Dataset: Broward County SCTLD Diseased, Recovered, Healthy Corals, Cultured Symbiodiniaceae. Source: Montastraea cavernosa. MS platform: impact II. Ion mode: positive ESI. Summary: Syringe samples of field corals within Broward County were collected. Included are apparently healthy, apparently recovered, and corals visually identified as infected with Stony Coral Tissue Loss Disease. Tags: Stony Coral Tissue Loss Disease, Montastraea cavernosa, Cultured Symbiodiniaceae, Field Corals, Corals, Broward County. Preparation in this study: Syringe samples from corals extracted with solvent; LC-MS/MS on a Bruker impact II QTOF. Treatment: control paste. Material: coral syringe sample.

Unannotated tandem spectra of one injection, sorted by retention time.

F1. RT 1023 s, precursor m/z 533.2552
|ProductMz|rel_int|
|:---|:---|
|456.232|48|
|471.255|73|
|487.250|69|
|500.223|221|
|505.262|105|
|515.245|999|
|533.255|347|

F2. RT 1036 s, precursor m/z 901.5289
|ProductMz|rel_int|
|:---|:---|
|95.084|58|
|133.101|43|
|262.253|787|
|280.263|231|
|322.993|168|
|366.036|116|
|500.483|552|
|518.491|603|
|901.530|999|

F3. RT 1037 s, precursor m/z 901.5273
|ProductMz|rel_int|
|:---|:---|
|95.084|56|
|119.085|47|
|245.226|46|
|262.253|796|
|280.265|217|
|322.993|141|
|366.036|126|
|500.482|522|
|518.493|642|
|901.529|999|

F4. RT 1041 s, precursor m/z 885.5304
|ProductMz|rel_int|
|:---|:---|
|95.085|54|
|262.253|502|
|500.483|614|
|518.493|878|
|885.536|999|

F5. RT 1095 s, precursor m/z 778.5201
|ProductMz|rel_int|
|:---|:---|
|81.070|54|
|91.054|46|
|97.102|70|
|119.085|49|
|245.227|55|
|262.253|999|
|280.264|245|
|500.483|360|
|518.493|755|
|760.511|260|

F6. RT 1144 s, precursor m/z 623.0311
|ProductMz|rel_int|
|:---|:---|
|125.992|114|
|223.052|849|
|279.114|372|
|331.952|247|
|393.969|407|
|477.990|368|
|540.005|734|
|623.031|999|

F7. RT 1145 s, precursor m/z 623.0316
|ProductMz|rel_int|
|:---|:---|
|223.052|999|
|271.207|163|
|279.115|523|
|335.177|196|
|393.973|192|
|453.122|162|
|509.185|233|
|540.006|354|
|565.247|330|
|623.032|480|

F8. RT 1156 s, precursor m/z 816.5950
|ProductMz|rel_int|
|:---|:---|
|104.106|999|
|132.102|338|
|178.107|55|
|798.586|119|
|816.597|959|

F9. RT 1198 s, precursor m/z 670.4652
|ProductMz|rel_int|
|:---|:---|
|83.049|29|
|105.069|999|
|129.054|76|
|625.408|139|
|670.466|346|

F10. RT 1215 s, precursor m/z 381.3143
|ProductMz|rel_int|
|:---|:---|
|69.069|54|
|83.085|72|
|97.064|102|
|145.101|56|
|157.101|83|
|171.118|79|
|183.117|98|
|197.133|88|
|214.137|126|
|381.315|999|

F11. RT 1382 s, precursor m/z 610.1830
|ProductMz|rel_int|
|:---|:---|
|73.046|677|
|147.065|366|
|149.045|296|
|221.085|536|
|266.999|407|
|281.052|385|
|285.010|372|
|299.063|262|
|355.070|999|
|610.184|737|
